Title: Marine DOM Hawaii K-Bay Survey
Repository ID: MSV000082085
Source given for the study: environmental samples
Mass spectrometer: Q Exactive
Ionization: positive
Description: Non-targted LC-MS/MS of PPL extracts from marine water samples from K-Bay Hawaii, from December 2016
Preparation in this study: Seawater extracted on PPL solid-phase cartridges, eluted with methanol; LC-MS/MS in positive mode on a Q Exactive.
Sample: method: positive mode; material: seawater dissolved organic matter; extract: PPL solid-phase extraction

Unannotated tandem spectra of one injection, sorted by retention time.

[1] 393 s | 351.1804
质荷比,相对强度
107.0853,329
157.1007,350
289.1429,477
315.1584,392
317.1378,431
317.1747,473
333.1692,480
335.1483,571
335.1849,361
351.1788,999

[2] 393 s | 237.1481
质荷比,相对强度
107.0855,104
109.0649,113
119.0857,98
135.0805,104
159.1169,299
163.0753,107
177.1272,122
181.0861,144
219.1374,139
237.1486,999

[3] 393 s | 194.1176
质荷比,相对强度
107.0491,50
107.0856,32
121.1010,33
135.0440,590
135.0804,39
135.1164,33
136.0475,56
137.0600,48
153.0909,38
194.1175,999

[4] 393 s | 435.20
质荷比,相对强度
95.0492,170
107.0855,166
109.0649,213
149.0231,179
157.1014,160
159.1169,165
371.1853,163
417.1911,169
418.1928,159
435.2019,999

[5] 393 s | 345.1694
质荷比,相对强度
83.0494,157
95.0856,107
125.0959,130
133.1010,114
169.1226,131
217.1450,99
251.1643,376
327.1585,164
328.1581,126
345.1683,999

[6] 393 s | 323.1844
质荷比,相对强度
109.0649,119
159.1167,138
217.1223,129
261.1476,135
277.1431,126
289.1426,163
305.1376,148
305.1735,174
307.1534,170
323.1833,999

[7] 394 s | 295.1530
质荷比,相对强度
95.0856,222
107.0857,254
109.0650,223
119.0855,187
121.1012,166
189.1279,206
231.1376,182
277.1435,290
279.1585,216
295.1517,999

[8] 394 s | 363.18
质荷比,相对强度
299.1631,273
317.1751,185
327.1584,200
329.1754,187
345.1701,405
346.1657,184
346.2063,202
347.1485,238
347.1871,193
363.1789,999

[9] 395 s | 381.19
质荷比,相对强度
107.0856,479
229.1233,485
301.1429,533
317.1751,474
319.1535,804
345.1695,534
347.1481,783
347.1859,631
365.1572,781
381.1935,999

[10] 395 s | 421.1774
质荷比,相对强度
109.0649,198
157.1017,192
161.0960,239
341.1746,277
357.1700,250
385.1632,190
387.1818,332
403.1749,204
405.1921,212
421.1786,999

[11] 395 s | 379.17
质荷比,相对强度
255.1370,283
299.1632,303
315.1599,333
317.1745,381
327.1584,277
343.1532,357
345.1700,566
361.1635,472
363.1820,414
379.1728,999

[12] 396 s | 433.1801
质荷比,相对强度
95.0856,142
107.0857,163
119.0859,146
123.0803,187
187.1121,148
189.0912,170
389.1956,138
401.1617,170
415.1763,193
433.1779,999

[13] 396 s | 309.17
质荷比,相对强度
81.0699,282
93.0699,303
107.0853,379
119.0854,284
121.1010,270
167.1065,346
175.1113,264
231.1377,306
291.1588,313
309.1672,999

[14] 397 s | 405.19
质荷比,相对强度
93.0699,107
109.0647,108
135.0806,109
145.1015,106
341.1754,138
359.1864,105
361.1643,107
373.1303,109
387.1799,176
405.1892,999

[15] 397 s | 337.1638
质荷比,相对强度
119.0854,302
145.1015,307
217.1225,316
273.1479,406
291.1586,345
303.1580,424
315.1171,494
319.1531,419
321.1694,577
337.1626,999

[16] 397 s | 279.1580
质荷比,相对强度
81.0702,271
109.0650,268
119.0856,208
145.1013,198
149.0241,228
159.1171,192
173.1324,199
219.1379,272
261.1482,384
279.1578,999

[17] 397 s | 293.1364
质荷比,相对强度
119.0857,310
133.1013,311
145.1012,297
159.1170,310
187.1120,392
205.1228,302
231.1383,300
275.1299,371
275.1643,317
293.1357,999

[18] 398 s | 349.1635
质荷比,相对强度
159.1172,166
243.1381,193
285.1481,318
287.1638,193
299.1017,397
303.1591,243
331.1538,373
331.1909,169
333.1702,223
349.1622,999

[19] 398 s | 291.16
质荷比,相对强度
107.0857,289
135.1171,252
153.1270,349
157.1015,225
171.1170,216
185.1326,204
245.1542,269
273.1491,380
275.1294,237
291.1579,999

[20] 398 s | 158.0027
质荷比,相对强度
78.9973,97
90.9478,23
97.0077,428
106.9920,446
125.0026,999
128.9508,84
135.9455,40
146.9614,58
148.0184,34
153.9561,27

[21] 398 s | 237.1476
质荷比,相对强度
121.0648,60
133.1013,60
135.0803,62
137.0600,56
159.1170,253
163.0754,70
177.1272,91
181.0865,122
219.1383,94
237.1486,999

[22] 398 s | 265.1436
质荷比,相对强度
87.0442,546
107.0858,198
159.1167,204
175.0017,234
191.0703,999
192.0737,211
219.1391,208
229.1225,353
247.1329,739
265.1428,515

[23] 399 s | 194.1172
质荷比,相对强度
93.0700,25
107.0491,41
107.0856,32
121.1014,43
135.0441,499
135.0804,37
135.1167,42
136.0474,61
149.0965,25
194.1176,999

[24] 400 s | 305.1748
质荷比,相对强度
157.1013,244
159.1168,290
171.1169,268
245.1534,256
259.1688,281
273.0859,229
287.1288,276
287.1642,427
288.1643,279
305.1732,999

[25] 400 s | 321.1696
质荷比,相对强度
133.1011,203
145.1014,196
161.0959,235
171.1169,194
257.1525,250
261.1483,179
275.1641,231
303.1583,402
304.1586,176
321.1685,999

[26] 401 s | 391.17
质荷比,相对强度
95.0856,36
149.0235,999
150.0267,98
167.0344,82
327.1592,42
329.1742,39
373.1600,50
373.2046,44
375.1805,38
391.1722,325

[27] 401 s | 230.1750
质荷比,相对强度
81.0701,69
83.0857,93
93.0701,71
121.1010,57
149.1325,208
166.1591,241
167.1433,75
195.1380,70
212.1646,999
213.1677,165

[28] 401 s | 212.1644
质荷比,相对强度
81.0701,421
83.0857,435
93.0700,392
107.0856,381
111.0806,236
121.1013,416
149.1326,902
166.1591,870
195.1381,259
212.1644,999

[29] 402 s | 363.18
质荷比,相对强度
133.1014,170
257.1543,166
271.1688,165
299.1631,306
317.1747,185
327.1588,175
345.1695,340
346.1696,172
347.1485,195
363.1792,999

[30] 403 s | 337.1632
质荷比,相对强度
157.1013,241
231.1380,264
273.1483,320
291.1584,249
301.1428,239
303.1592,280
315.1160,340
319.1538,389
321.1698,425
337.1623,999

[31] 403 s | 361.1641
质荷比,相对强度
107.0858,96
269.1535,112
297.1476,131
299.1632,94
315.1577,117
325.1444,109
343.1537,168
344.1904,89
345.1707,139
361.1628,999

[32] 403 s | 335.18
质荷比,相对强度
95.0854,285
173.1324,307
271.1689,408
273.1477,293
289.1429,347
289.1786,296
301.1430,323
317.1746,616
319.1542,411
335.1841,999

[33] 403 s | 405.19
质荷比,相对强度
87.0441,124
107.0855,133
121.1013,113
135.0804,140
149.0965,115
171.1169,124
341.1757,144
369.1703,120
387.1823,212
405.1896,999

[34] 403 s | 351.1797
质荷比,相对强度
107.0855,358
109.0649,405
121.0646,384
171.1173,348
287.1634,346
289.1432,539
317.1746,370
333.1693,580
335.1487,530
351.1789,999

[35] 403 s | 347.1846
质荷比,相对强度
107.0856,525
157.1017,469
243.1389,638
285.1487,551
303.1581,602
315.1591,525
331.1540,999
331.1909,707
332.1550,475
333.1697,771

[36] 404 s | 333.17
质荷比,相对强度
107.0857,321
119.0852,234
121.1010,168
133.1011,174
145.1018,208
171.1168,222
269.1536,227
287.1643,226
315.1588,316
333.1684,999

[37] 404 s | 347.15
质荷比,相对强度
227.1176,374
255.1125,277
269.1273,240
283.1679,243
287.1385,329
315.1328,350
329.1373,217
329.1745,376
330.1748,217
347.1464,999

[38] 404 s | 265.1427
质荷比,相对强度
87.0441,189
163.0755,117
175.0016,167
187.1120,167
191.0703,999
192.0744,145
209.0806,124
229.1225,211
247.1328,522
265.1427,363

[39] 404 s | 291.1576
质荷比,相对强度
109.0649,215
124.0758,254
157.1013,208
159.1172,221
171.1171,222
213.1274,225
231.1385,272
245.1537,292
273.1485,328
291.1564,999

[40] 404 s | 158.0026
质荷比,相对强度
78.9973,88
90.9478,20
97.0077,405
106.9920,432
125.0026,999
128.9507,89
135.9454,39
146.9613,57
148.0186,32
153.9558,28

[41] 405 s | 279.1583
质荷比,相对强度
81.0702,158
107.0855,77
109.0647,132
119.0856,77
153.0549,217
219.1379,104
233.1536,83
237.1486,185
261.1485,88
279.1583,999

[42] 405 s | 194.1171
质荷比,相对强度
93.0701,23
107.0490,37
121.1011,53
135.0440,435
135.0801,25
135.1168,25
136.0474,46
137.0959,53
177.1270,28
194.1176,999

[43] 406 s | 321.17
质荷比,相对强度
159.1162,198
201.1269,164
215.1437,200
243.1382,162
257.1535,199
275.1639,236
289.9685,180
303.1588,297
304.1585,171
321.1683,999

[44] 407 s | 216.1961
质荷比,相对强度
81.0701,340
83.0857,567
95.0856,287
97.0649,222
97.1013,421
107.0856,352
121.1012,274
163.1483,999
181.1588,481
198.1853,214

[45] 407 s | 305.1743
质荷比,相对强度
119.0856,262
133.1014,221
159.1167,220
171.1169,217
185.1323,228
199.1113,259
245.1539,247
259.1694,254
287.1642,455
305.1730,999

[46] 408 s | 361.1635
质荷比,相对强度
107.0855,91
119.0855,88
242.1179,91
297.1475,109
315.1608,142
327.1596,112
343.1539,207
344.1540,99
345.1698,230
361.1628,999

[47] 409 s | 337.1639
质荷比,相对强度
145.1016,265
159.1172,282
273.1482,393
275.1644,267
301.1429,275
303.1583,327
315.1160,301
319.1532,452
321.1696,579
337.1626,999

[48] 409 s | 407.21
质荷比,相对强度
107.0854,248
109.0648,294
119.0856,241
197.1426,406
327.1591,334
345.1695,318
373.1634,335
389.1544,341
391.1748,364
407.2062,999

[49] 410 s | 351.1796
质荷比,相对强度
109.0650,452
119.0860,353
121.0645,356
287.1639,381
289.1791,318
317.1377,395
333.1682,324
335.1484,507
335.1852,298
351.1790,999

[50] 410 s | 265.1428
质荷比,相对强度
87.0441,182
175.0015,208
189.0908,140
191.0704,999
192.0747,152
209.0815,159
229.1223,268
247.1330,525
248.1356,167
265.1429,465

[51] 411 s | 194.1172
质荷比,相对强度
107.0491,48
107.0856,43
121.1012,62
135.0441,578
135.0804,35
135.1167,33
136.0476,55
137.0961,65
177.1277,47
194.1177,999

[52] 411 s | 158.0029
质荷比,相对强度
78.9972,96
97.0077,415
106.9920,432
125.0026,999
125.9612,22
128.9508,79
135.9454,35
146.9613,59
148.0185,27
153.9560,29

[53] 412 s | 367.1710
质荷比,相对强度
101.0598,565
107.0857,493
109.1012,517
287.1640,923
305.1734,776
315.1583,687
333.1696,999
349.1655,597
351.1801,964
367.1717,767

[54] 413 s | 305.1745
质荷比,相对强度
95.0856,229
133.1014,204
145.1013,228
157.1013,229
159.1172,201
171.1170,272
227.1437,212
259.1695,278
287.1639,445
305.1738,999

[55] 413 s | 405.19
质荷比,相对强度
93.0700,160
95.0491,139
100.1120,174
107.0856,158
109.0646,136
157.1012,167
171.1168,137
359.1854,180
387.1789,224
405.1911,999

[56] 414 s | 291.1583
质荷比,相对强度
119.0856,244
143.0853,174
145.1013,188
157.1016,210
171.1167,206
185.1327,176
231.1380,250
245.1540,211
273.1483,351
291.1576,999

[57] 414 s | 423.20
质荷比,相对强度
93.0700,670
119.0856,768
133.1014,680
343.1535,837
343.1891,999
361.1642,757
389.1530,966
389.1985,846
405.1890,747
407.1685,686

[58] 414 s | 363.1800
质荷比,相对强度
257.1533,207
285.1485,164
299.1631,222
317.1750,155
327.1588,184
329.1432,160
345.1696,318
347.1481,231
347.1862,171
363.1790,999

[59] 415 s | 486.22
质荷比,相对强度
107.0854,500
121.1012,452
123.0805,999
149.0959,496
167.1070,469
170.0812,848
260.1288,824
447.3460,489
469.2272,469
486.2178,461

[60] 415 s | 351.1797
质荷比,相对强度
101.0599,340
109.0647,394
119.0855,351
171.1166,342
287.1638,354
315.1581,363
317.1748,413
333.1697,429
335.1825,384
351.1790,999
